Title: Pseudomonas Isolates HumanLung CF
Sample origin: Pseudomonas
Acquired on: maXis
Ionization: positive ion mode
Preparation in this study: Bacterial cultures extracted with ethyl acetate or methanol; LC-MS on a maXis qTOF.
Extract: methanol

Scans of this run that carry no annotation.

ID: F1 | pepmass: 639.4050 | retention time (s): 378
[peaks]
148.0818[2]
172.0650[2]
226.9517[2]
274.2545[2]
291.2265[2]
292.9213[2]
381.4314[2]
438.9349[2]
439.8148[2]
444.3119[2]
478.5096[2]
480.0254[2]
501.1419[2]
502.4790[2]
526.7602[2]
528.8949[2]
553.3042[4]
556.3206[2]
587.5461[2]
591.6139[2]
593.7209[2]
594.1865[2]
630.5430[2]
635.7647[2]
635.9302[2]
636.4561[3]
637.5369[2]
639.4070[100]
$$$$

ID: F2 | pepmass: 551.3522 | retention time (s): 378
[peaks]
131.8263[5]
156.0751[4]
157.1358[5]
176.0258[4]
188.0669[3]
199.0885[5]
228.2063[4]
271.0742[4]
274.1457[4]
283.1695[3]
292.1930[4]
301.1440[5]
339.1553[3]
406.0562[3]
414.3493[4]
442.2843[4]
461.7588[5]
465.2440[3]
485.9283[3]
487.6974[3]
509.9941[3]
514.2817[5]
549.3835[4]
551.3527[100]
$$$$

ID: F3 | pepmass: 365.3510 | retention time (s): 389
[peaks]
66.0383[8]
70.0974[6]
107.9879[5]
108.0024[7]
149.9420[8]
199.0384[7]
221.1293[8]
226.9484[7]
227.9566[7]
283.3080[23]
284.3170[10]
298.9104[8]
304.9118[6]
363.1578[9]
363.2003[5]
365.3520[100]
$$$$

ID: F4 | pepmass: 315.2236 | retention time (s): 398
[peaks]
142.9363[4]
148.0431[4]
149.0567[5]
158.0124[4]
159.1901[5]
210.2660[4]
214.1323[4]
247.0153[6]
250.9351[4]
274.9698[4]
288.1293[4]
295.2209[5]
296.3227[5]
297.3305[4]
298.2609[4]
305.2945[7]
312.9572[4]
313.0927[5]
313.1524[4]
313.2110[6]
315.2252[100]
$$$$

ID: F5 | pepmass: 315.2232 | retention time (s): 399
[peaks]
123.0543[6]
125.9716[6]
143.0862[4]
169.8511[5]
187.9960[4]
202.9451[5]
214.9892[4]
223.8094[4]
226.9487[4]
229.0035[4]
246.1531[5]
251.1036[6]
258.0590[6]
269.1873[5]
274.2215[4]
295.2281[4]
295.2620[5]
295.6861[5]
295.7271[5]
296.2577[4]
297.3374[5]
299.2239[5]
311.3420[4]
313.1629[4]
313.2088[8]
313.2492[6]
313.3671[5]
315.2267[100]
$$$$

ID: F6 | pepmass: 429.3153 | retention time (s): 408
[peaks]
49.9439[7]
226.9547[6]
229.9529[7]
283.8997[7]
304.9366[6]
324.9438[7]
339.3421[7]
341.1294[8]
349.9501[9]
365.0991[6]
372.2276[6]
426.2515[6]
427.2303[4]
429.3202[100]
$$$$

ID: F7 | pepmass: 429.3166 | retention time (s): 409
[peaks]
69.9710[6]
122.1094[8]
135.0024[6]
158.9644[6]
159.1149[5]
168.9268[6]
169.0432[6]
209.9893[6]
211.2598[5]
226.9510[10]
227.9511[5]
228.9766[5]
237.9536[5]
248.0078[5]
261.1270[5]
263.2372[6]
307.1296[6]
309.9710[7]
311.2992[8]
339.3571[5]
346.8902[5]
367.2963[5]
370.9702[6]
383.2485[6]
387.9917[7]
426.2395[5]
427.3411[6]
429.3209[100]
$$$$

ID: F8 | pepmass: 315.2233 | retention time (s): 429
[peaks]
129.9236[5]
162.0042[4]
162.0802[5]
170.0329[5]
172.0103[5]
192.9636[4]
204.9599[6]
232.9924[5]
243.8270[5]
249.9702[4]
257.1779[6]
258.1839[5]
276.9335[5]
281.0677[4]
295.1939[4]
296.3368[4]
313.1670[6]
313.2152[9]
313.3615[4]
315.2255[100]
$$$$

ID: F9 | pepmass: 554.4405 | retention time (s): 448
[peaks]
102.0921[4]
115.0402[3]
121.0186[4]
123.1135[6]
198.9367[5]
211.0942[4]
242.9785[4]
278.1587[4]
283.2602[15]
283.3159[4]
284.2669[7]
316.9161[5]
317.0967[4]
340.3203[20]
341.3246[5]
347.2372[4]
380.2614[4]
425.1007[3]
429.2087[3]
438.0835[3]
462.9851[4]
464.8407[3]
473.4337[3]
486.0057[3]
536.0001[3]
537.9965[4]
551.3437[8]
554.4409[100]
$$$$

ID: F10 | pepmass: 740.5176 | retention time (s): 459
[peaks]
109.1050[6]
120.9664[15]
130.9455[6]
149.1364[7]
164.0096[41]
164.1325[8]
205.1071[11]
221.2235[7]
226.9539[8]
244.9736[7]
266.2629[6]
270.9684[6]
313.2641[6]
314.9956[7]
352.0960[6]
413.0932[6]
528.2891[6]
549.4788[13]
577.5161[30]
578.5171[8]
581.8045[7]
599.5001[11]
600.5041[9]
603.5336[28]
736.4816[10]
737.4954[11]
738.4915[12]
740.5203[100]
$$$$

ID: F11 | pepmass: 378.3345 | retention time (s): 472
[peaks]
123.9182[5]
136.9595[5]
143.9075[5]
157.9138[4]
171.0682[6]
174.9492[6]
179.9766[6]
183.0789[5]
193.9500[5]
222.1144[4]
308.9012[5]
309.2090[5]
309.9897[7]
316.2494[7]
339.1932[6]
358.1765[7]
359.2505[6]
362.9670[4]
373.2764[4]
375.8228[8]
376.2635[7]
376.3515[5]
378.3337[100]
$$$$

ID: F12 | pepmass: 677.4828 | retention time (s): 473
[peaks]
147.0802[11]
178.0658[11]
270.9706[9]
282.2109[8]
323.2153[10]
334.1772[10]
360.8513[8]
362.9179[11]
379.3451[8]
385.2582[9]
386.8493[9]
397.3327[9]
401.2846[10]
416.9386[10]
426.7542[8]
430.9527[10]
434.9727[8]
470.9246[8]
474.9485[8]
503.2699[9]
514.9238[8]
541.3689[10]
546.2778[10]
559.9316[10]
619.3280[7]
646.0814[9]
661.8541[8]
677.4762[100]
$$$$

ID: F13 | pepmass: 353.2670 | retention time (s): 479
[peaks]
149.1429[4]
160.1314[9]
165.0838[5]
210.0997[6]
218.1701[5]
223.0995[5]
251.2590[5]
264.9191[5]
268.9793[5]
317.2083[5]
321.2858[6]
321.3144[5]
338.3382[10]
343.9065[5]
351.1953[5]
351.2456[8]
351.2866[11]
353.2668[100]
$$$$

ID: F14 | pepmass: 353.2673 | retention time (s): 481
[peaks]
109.0984[5]
113.0805[6]
152.0822[7]
157.8187[8]
160.1342[6]
165.0866[5]
218.1776[7]
224.0400[5]
237.1176[5]
253.7412[5]
268.8036[5]
272.9525[6]
279.9057[6]
295.2821[5]
298.3688[5]
316.2881[6]
321.3220[5]
331.3079[11]
335.2836[6]
338.3401[6]
350.7110[6]
351.2254[6]
351.2813[5]
353.2658[100]
$$$$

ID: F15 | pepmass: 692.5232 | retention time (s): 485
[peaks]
95.0846[3]
103.0782[3]
109.0995[3]
111.1173[3]
113.1272[3]
123.1220[3]
139.1501[3]
159.1339[3]
180.0386[3]
184.0950[3]
239.2378[8]
282.2784[8]
306.3747[3]
313.2769[5]
314.2725[6]
346.6765[3]
360.2884[3]
368.8358[3]
436.2699[5]
509.1655[3]
551.2697[3]
551.5013[100]
551.7485[3]
552.5064[28]
553.5068[11]
553.6032[3]
554.5144[5]
692.5173[22]
$$$$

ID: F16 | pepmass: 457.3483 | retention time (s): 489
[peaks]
174.0319[7]
228.0304[7]
230.9087[7]
268.9830[9]
336.9360[8]
359.8313[7]
389.2947[7]
406.9518[11]
454.2146[9]
455.2202[6]
455.2877[4]
455.4197[6]
457.3488[100]
$$$$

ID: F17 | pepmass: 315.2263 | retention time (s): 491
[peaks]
126.9281[9]
135.0035[7]
189.8732[8]
197.1298[6]
198.9890[8]
211.1307[6]
224.8953[7]
256.8342[8]
284.1053[7]
286.7407[7]
313.2114[16]
313.3719[12]
315.2248[100]
$$$$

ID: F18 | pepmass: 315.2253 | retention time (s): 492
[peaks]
124.0375[4]
141.1261[6]
141.9617[5]
194.7682[4]
198.2041[5]
213.8136[5]
230.8331[5]
242.2028[5]
247.8492[4]
253.1584[5]
256.2703[5]
275.8495[6]
279.2404[5]
285.1479[6]
294.0713[8]
296.3340[6]
298.7986[5]
306.0193[5]
313.2098[12]
313.3158[5]
313.3599[11]
315.2258[100]
$$$$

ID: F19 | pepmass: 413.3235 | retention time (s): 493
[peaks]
155.1161[6]
165.1609[7]
173.0754[8]
189.0411[6]
192.9594[5]
217.1111[6]
223.1537[6]
227.1811[6]
228.9770[10]
233.1547[5]
238.9781[9]
264.8713[6]
278.8969[6]
285.2574[5]
348.1600[5]
353.2609[6]
368.0301[5]
373.2279[8]
383.6822[6]
385.2427[7]
388.1811[6]
389.1891[6]
393.2386[7]
394.4547[7]
402.7848[5]
411.3525[5]
411.3995[7]
413.3247[100]
$$$$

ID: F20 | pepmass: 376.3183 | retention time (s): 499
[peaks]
136.9270[7]
147.0826[7]
161.9686[7]
175.1467[5]
179.9706[5]
199.0904[6]
210.9634[5]
210.9865[7]
219.1414[7]
230.9874[5]
241.9986[5]
280.9287[6]
308.9851[7]
309.1320[6]
309.1985[5]
319.0046[5]
329.2056[5]
332.2994[5]
339.2152[6]
340.1870[8]
346.1209[5]
359.2957[5]
365.8879[6]
373.2277[5]
374.2393[5]
374.3701[6]
374.4240[6]
376.3190[100]
$$$$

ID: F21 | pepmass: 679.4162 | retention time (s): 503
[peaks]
66.0803[7]
156.1367[5]
204.0030[6]
238.9203[7]
270.9783[6]
346.8665[5]
376.2717[5]
378.9007[6]
380.9639[6]
466.6913[6]
476.9424[5]
489.2612[10]
494.2779[6]
528.3030[6]
541.8707[6]
553.2819[7]
554.1246[8]
599.2975[6]
602.3992[9]
621.4807[6]
622.8455[6]
631.5854[8]
645.0015[7]
650.4122[7]
652.9918[7]
677.4957[8]
677.5756[6]
679.4148[100]
$$$$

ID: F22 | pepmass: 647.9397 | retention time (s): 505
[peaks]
113.1318[47]
166.0858[65]
173.1361[38]
177.1160[45]
238.9111[48]
255.9602[60]
271.1257[45]
291.1115[49]
322.1334[39]
323.3201[50]
353.2639[76]
369.1962[38]
381.2009[55]
384.9387[33]
436.9182[47]
447.7307[64]
473.3167[42]
516.2944[50]
586.9029[43]
617.4992[48]
636.8768[40]
639.9290[70]
644.6125[39]
645.4539[40]
645.9625[59]
646.0019[48]
646.3565[52]
647.9414[100]
$$$$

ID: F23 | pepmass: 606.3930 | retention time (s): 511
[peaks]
178.1245[6]
254.1446[6]
278.2014[6]
282.2682[7]
325.2329[6]
332.2058[6]
332.9605[6]
344.2536[8]
366.7839[7]
377.2097[8]
404.9405[7]
419.2501[6]
457.3080[6]
463.0443[7]
469.9285[6]
537.2161[6]
573.8122[6]
585.2692[8]
587.2058[8]
595.4056[7]
595.4522[8]
595.9152[9]
603.4733[6]
603.9175[30]
604.2015[6]
604.4254[16]
604.8804[6]
606.3932[100]
$$$$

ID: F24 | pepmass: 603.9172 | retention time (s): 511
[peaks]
120.9790[40]
127.1057[26]
144.0797[30]
165.0973[26]
172.0981[29]
177.1140[37]
199.1160[27]
241.1580[43]
265.9576[42]
314.3141[32]
344.7497[35]
373.1132[27]
376.3369[32]
386.2202[34]
419.3234[34]
429.2947[34]
447.3050[32]
463.3741[29]
507.2870[32]
509.1170[28]
542.8940[30]
558.8456[27]
595.4064[68]
595.8969[37]
596.4131[38]
600.3054[29]
601.4301[30]
603.9116[100]
$$$$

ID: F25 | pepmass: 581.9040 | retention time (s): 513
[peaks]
140.1097[32]
157.0928[28]
158.9689[30]
173.0810[33]
233.1279[32]
288.9225[28]
297.2745[25]
298.1705[26]
368.3478[31]
377.2188[28]
407.0536[38]
419.8047[32]
448.9396[25]
459.2251[25]
483.4997[35]
511.1666[26]
526.7307[34]
558.9119[24]
563.5217[26]
571.4131[24]
573.8787[29]
574.8951[27]
578.5090[26]
579.3502[25]
579.9055[24]
579.9390[24]
580.2553[24]
581.9064[100]
$$$$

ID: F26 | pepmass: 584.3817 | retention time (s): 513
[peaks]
135.0063[5]
177.1089[8]
232.1415[5]
243.0775[6]
282.9472[5]
314.9988[5]
322.7332[6]
349.1859[5]
353.2278[5]
355.3438[5]
366.7684[6]
368.3514[5]
399.2672[7]
429.2865[5]
439.8462[5]
461.1924[5]
461.2608[6]
461.7609[5]
462.7020[6]
477.3069[5]
492.0637[6]
513.9545[6]
543.2789[5]
573.3813[9]
574.9138[6]
581.9011[18]
582.4086[15]
584.3820[100]
$$$$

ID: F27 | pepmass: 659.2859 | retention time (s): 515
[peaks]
199.9028[7]
226.9564[7]
262.9128[8]
310.8630[7]
351.8304[8]
391.1572[6]
463.1596[7]
467.8473[7]
513.3499[9]
520.8195[7]
523.9344[10]
547.8652[8]
569.3262[10]
628.8818[7]
633.9915[7]
638.3134[8]
639.3052[8]
656.6185[8]
657.3683[11]
659.2872[100]
$$$$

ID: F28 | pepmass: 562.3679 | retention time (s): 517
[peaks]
155.1658[10]
166.0879[12]
188.1040[12]
232.1230[11]
254.1348[12]
269.9927[10]
313.3092[11]
344.2545[9]
367.2787[11]
377.2015[9]
388.7773[9]
424.1443[9]
438.3697[8]
439.7622[10]
513.9268[13]
529.3632[9]
542.3279[9]
542.3743[9]
551.3738[14]
551.8643[27]
551.9522[9]
552.3806[11]
559.3991[9]
559.4377[11]
559.8918[9]
560.1439[11]
560.3925[33]
562.3646[100]
$$$$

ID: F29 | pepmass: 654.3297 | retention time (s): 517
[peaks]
135.0072[7]
138.1732[8]
221.0455[8]
225.0510[8]
239.1781[7]
240.0467[10]
260.9902[11]
296.1119[7]
337.0264[28]
338.0260[9]
393.0840[28]
394.0913[13]
395.0913[11]
413.0721[7]
424.9971[10]
449.1497[7]
467.3050[7]
470.1335[12]
475.6646[7]
525.1833[47]
526.1813[10]
581.2413[52]
582.2410[26]
622.8886[8]
637.3049[100]
638.3076[40]
651.2302[7]
652.3578[7]
$$$$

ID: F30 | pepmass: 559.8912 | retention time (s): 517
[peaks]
133.0850[23]
158.9633[24]
177.1080[24]
178.1137[27]
187.0603[34]
219.0297[26]
220.9331[35]
232.1078[29]
322.2362[28]
331.1111[24]
356.9128[24]
370.2550[25]
388.2831[28]
432.8923[27]
438.8281[24]
439.2491[31]
439.7622[22]
440.0501[28]
443.9529[25]
466.9395[25]
473.0429[23]
492.2528[25]
514.2381[25]
529.3132[33]
535.2665[31]
551.2933[24]
551.3742[32]
559.8895[100]
$$$$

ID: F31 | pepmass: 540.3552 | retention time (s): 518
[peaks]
134.9992[5]
144.0772[7]
155.0692[7]
177.1141[7]
241.2443[6]
254.2237[5]
265.9573[5]
276.1528[6]
291.0090[5]
327.2091[5]
338.9006[7]
386.2589[6]
395.7245[6]
402.9807[7]
415.1249[6]
428.2643[5]
477.4020[5]
479.1251[5]
485.2942[5]
485.8291[5]
509.3276[6]
524.1713[6]
537.4139[6]
537.4554[5]
537.8713[6]
538.3370[5]
538.3824[9]
540.3539[100]
$$$$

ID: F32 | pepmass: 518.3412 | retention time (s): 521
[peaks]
133.0836[10]
175.0496[7]
217.1055[10]
221.1286[11]
226.9536[9]
300.7284[7]
315.0102[10]
317.8513[7]
344.2511[7]
346.0550[9]
351.0212[10]
376.2094[7]
378.7530[10]
385.1729[9]
417.2399[9]
442.3156[8]
474.8409[11]
475.2113[9]
485.2770[7]
489.4850[9]
503.3124[8]
504.2978[7]
507.8597[8]
508.3544[12]
515.0601[8]
515.3928[19]
515.8729[17]
518.3409[100]
$$$$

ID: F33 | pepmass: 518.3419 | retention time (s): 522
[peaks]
138.1243[8]
144.0846[9]
166.0883[8]
188.1044[9]
199.1274[9]
252.9346[7]
254.1448[9]
276.1446[6]
309.1889[7]
334.8987[6]
344.7519[9]
367.2718[10]
371.2518[7]
392.1434[6]
395.2266[7]
395.7384[8]
449.2094[9]
464.3257[7]
469.0624[6]
507.8624[13]
509.3509[7]
510.3482[9]
515.3765[15]
515.6613[7]
515.7246[9]
515.8656[11]
516.3884[8]
518.3411[100]
$$$$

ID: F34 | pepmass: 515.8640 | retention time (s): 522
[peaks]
57.0803[41]
117.0914[41]
133.0875[42]
138.0355[38]
199.0909[50]
232.0810[45]
232.1331[47]
279.2513[36]
279.9333[35]
296.2017[46]
298.6723[47]
300.7287[44]
320.2612[42]
320.6922[47]
336.0794[36]
365.7405[42]
366.2696[36]
366.7724[45]
385.2241[40]
395.2163[70]
395.7280[98]
404.9288[36]
406.2391[36]
507.3365[100]
507.8424[75]
508.3512[74]
513.3391[83]
515.8602[53]
$$$$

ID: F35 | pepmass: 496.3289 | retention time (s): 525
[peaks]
188.0960[6]
189.1015[7]
195.8809[6]
219.0682[6]
226.9552[5]
276.1542[7]
280.3526[5]
290.1681[5]
291.2197[5]
293.1548[5]
298.6789[5]
313.3130[6]
322.7509[7]
342.2899[6]
345.2522[5]
373.7436[6]
373.8282[5]
378.7413[6]
455.0938[7]
455.3146[5]
463.2369[6]
477.4544[5]
485.3398[15]
485.8351[8]
486.8341[5]
493.8562[11]
494.3521[14]
496.3283[100]
$$$$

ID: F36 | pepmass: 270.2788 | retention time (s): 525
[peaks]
98.0290[7]
104.0665[6]
119.0500[7]
158.9584[5]
203.0603[6]
214.1167[5]
223.1123[6]
270.2789[100]
$$$$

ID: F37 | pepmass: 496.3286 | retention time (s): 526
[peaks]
118.0469[8]
127.1459[8]
131.0682[10]
166.0877[11]
176.9710[9]
177.1088[10]
226.9491[8]
261.8427[8]
276.1473[7]
278.2077[7]
283.2648[8]
313.3127[9]
322.2289[12]
357.3291[10]
373.2177[10]
374.1972[9]
433.7412[8]
457.0011[9]
462.3375[8]
464.5434[8]
467.7953[8]
475.3174[9]
485.3447[12]
485.8363[13]
493.2067[7]
493.4188[7]
493.8471[9]
496.3266[100]
$$$$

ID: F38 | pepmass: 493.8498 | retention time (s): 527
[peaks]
89.0601[53]
133.0826[73]
158.9583[50]
177.1193[80]
220.9271[54]
225.1136[56]
232.1290[93]
239.0027[57]
262.9094[56]
269.2836[80]
313.3127[71]
322.7444[74]
344.7714[54]
351.7107[53]
356.9127[53]
374.2126[67]
379.2406[54]
409.1548[63]
446.8542[54]
451.2898[79]
461.4353[67]
485.3326[76]
485.8316[99]
486.3377[59]
491.1982[56]
491.5202[57]
492.3068[100]
493.8564[70]
$$$$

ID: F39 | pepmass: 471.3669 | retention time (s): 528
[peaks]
133.0849[13]
144.0818[18]
147.0802[13]
188.0984[17]
210.1190[16]
213.1190[13]
232.1410[12]
265.9597[10]
308.2197[12]
315.1571[14]
340.2165[13]
345.3219[13]
351.7111[16]
395.9180[14]
401.2965[12]
463.3213[17]
464.8348[17]
468.4623[15]
469.2464[13]
469.3087[9]
469.3786[35]
471.3632[100]
$$$$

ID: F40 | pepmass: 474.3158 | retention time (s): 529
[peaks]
200.9447[6]
207.1145[10]
207.1345[6]
217.0289[8]
232.1258[7]
265.0978[5]
270.9798[8]
277.2095[5]
300.2190[9]
310.1929[5]
351.1915[5]
351.7031[7]
378.2220[5]
395.2176[6]
397.0431[7]
413.8323[6]
419.2085[6]
421.2478[6]
437.3285[7]
457.3837[5]
463.3231[5]
464.3253[5]
471.3001[5]
471.3651[11]
471.8425[8]
472.2249[6]
472.3674[11]
474.3148[100]
$$$$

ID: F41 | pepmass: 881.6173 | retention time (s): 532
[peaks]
104.1027[7]
119.0845[8]
184.0700[8]
270.9739[9]
288.1982[10]
323.2401[10]
353.1894[7]
391.2796[7]
408.3216[9]
419.3019[9]
475.2386[10]
480.2615[10]
493.4004[7]
495.3735[8]
624.9998[8]
626.4929[7]
664.5793[9]
756.5166[10]
763.5266[9]
801.7125[11]
816.5006[8]
877.6747[9]
878.6517[7]
879.6796[7]
879.7430[5]
881.6128[100]
$$$$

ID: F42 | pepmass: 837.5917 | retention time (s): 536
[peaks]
211.9642[6]
225.2596[6]
225.8721[7]
226.9527[6]
226.9799[8]
228.9686[5]
233.0662[7]
262.9928[6]
272.9951[6]
316.1571[6]
332.2047[6]
551.4978[6]
558.5475[8]
576.5063[6]
577.5470[9]
658.8162[6]
699.8044[6]
711.3998[5]
723.1494[7]
736.4577[7]
762.5123[8]
777.3991[6]
796.7624[6]
822.4464[8]
824.7191[6]
833.3925[6]
833.6364[10]
837.5894[100]
$$$$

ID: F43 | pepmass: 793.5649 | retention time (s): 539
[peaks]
72.9201[5]
198.9772[4]
216.9789[5]
270.9787[5]
381.3043[5]
382.0817[4]
404.9075[4]
407.2449[5]
411.8673[5]
435.1923[5]
451.1921[4]
480.8766[5]
507.1334[4]
509.2235[4]
515.2892[5]
528.9323[4]
537.2424[4]
542.2206[6]
546.2449[5]
577.4673[4]
728.4995[5]
737.5006[4]
741.6561[4]
789.4977[5]
789.6240[4]
790.5615[6]
791.4788[14]
793.5623[100]
$$$$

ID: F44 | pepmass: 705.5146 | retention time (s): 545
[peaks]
117.0954[8]
135.0014[8]
162.0561[8]
175.0944[6]
210.8826[6]
215.7616[9]
226.9457[7]
233.2245[8]
233.9117[7]
239.2426[7]
241.1915[6]
271.0757[9]
290.2286[6]
296.8965[7]
342.6540[7]
362.1981[6]
365.3478[9]
378.3188[7]
401.9505[7]
417.8532[8]
420.3786[8]
430.9216[6]
552.8778[9]
554.4930[8]
563.4947[18]
564.5071[10]
588.1984[7]
705.5084[100]
$$$$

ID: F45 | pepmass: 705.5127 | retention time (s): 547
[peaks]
109.1026[7]
150.9809[8]
184.0734[6]
254.2520[7]
329.2129[10]
367.1602[9]
367.3013[6]
368.3888[7]
381.3395[8]
430.9151[5]
439.0362[6]
446.9003[7]
454.2955[7]
497.2888[7]
523.0552[6]
563.5019[12]
564.4961[11]
566.8785[7]
656.1487[7]
673.3384[8]
679.6103[6]
702.3787[8]
702.5994[4]
703.3860[6]
705.5134[100]
$$$$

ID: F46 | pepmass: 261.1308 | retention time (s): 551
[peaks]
111.1197[7]
131.0030[14]
146.0208[5]
149.0136[11]
156.1864[7]
175.0680[8]
188.0744[6]
200.1395[7]
208.1454[9]
216.9621[7]
217.1453[14]
217.7746[5]
221.1850[7]
226.1452[15]
243.2203[6]
257.8215[5]
259.0826[13]
259.1091[5]
259.1586[7]
261.1315[100]
$$$$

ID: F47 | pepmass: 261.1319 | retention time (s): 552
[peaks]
103.9610[6]
123.0428[6]
131.0012[6]
149.0051[5]
175.0623[10]
189.0743[7]
195.8226[7]
203.0775[5]
208.1384[14]
209.1386[6]
217.1421[6]
231.0878[7]
246.1926[7]
256.9946[7]
259.0733[6]
259.1101[5]
261.1299[100]
$$$$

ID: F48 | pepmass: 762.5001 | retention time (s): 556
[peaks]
105.1124[6]
125.0007[13]
167.9815[8]
184.0725[100]
185.0766[12]
185.9924[9]
198.9785[6]
232.9363[5]
314.2400[5]
327.2321[5]
328.2250[5]
375.1335[6]
376.0281[5]
437.2212[5]
480.2512[10]
506.2657[5]
515.8235[6]
576.5052[5]
577.5213[5]
577.5673[6]
597.6611[5]
623.4107[5]
625.5189[5]
720.4622[7]
758.5951[8]
759.5741[6]
760.5776[28]
762.5009[53]
$$$$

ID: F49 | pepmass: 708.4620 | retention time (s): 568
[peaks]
184.0680[4]
189.1014[4]
203.0658[4]
242.9252[4]
271.0759[4]
277.1634[5]
298.1700[5]
334.1848[4]
353.2611[4]
369.3828[4]
381.2961[8]
385.2234[4]
432.9131[4]
436.8007[4]
563.4995[6]
571.4758[4]
575.3330[4]
575.8724[4]
585.4034[3]
643.3842[4]
679.7303[5]
697.4658[5]
697.9650[6]
704.5155[4]
705.5121[6]
705.9807[19]
706.4850[21]
708.4597[100]
$$$$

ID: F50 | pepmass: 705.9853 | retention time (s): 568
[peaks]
133.0850[44]
144.0724[27]
166.0931[31]
177.1085[18]
226.8785[20]
237.2224[21]
288.9186[20]
306.1556[22]
362.9219[18]
377.2054[18]
386.7166[23]
430.9116[18]
468.3724[25]
500.8990[22]
502.8732[19]
518.2933[24]
519.8754[26]
525.3015[21]
533.3304[21]
563.4975[28]
566.8876[20]
571.6404[19]
622.9235[19]
696.4713[18]
697.4846[24]
703.4474[18]
703.9896[20]
705.9810[100]
$$$$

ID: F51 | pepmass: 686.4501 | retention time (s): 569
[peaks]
120.9658[6]
178.1110[5]
209.1555[6]
219.2123[4]
260.0813[5]
285.1801[6]
289.1214[6]
329.2491[6]
371.2433[4]
393.2465[4]
414.8694[4]
421.2318[5]
469.9279[4]
523.4742[4]
549.4901[9]
551.5005[4]
554.3480[5]
559.2635[4]
570.3327[5]
638.8498[4]
656.1848[5]
683.4354[11]
683.5455[5]
683.5917[7]
683.9017[4]
683.9752[30]
684.4604[18]
686.4499[100]
$$$$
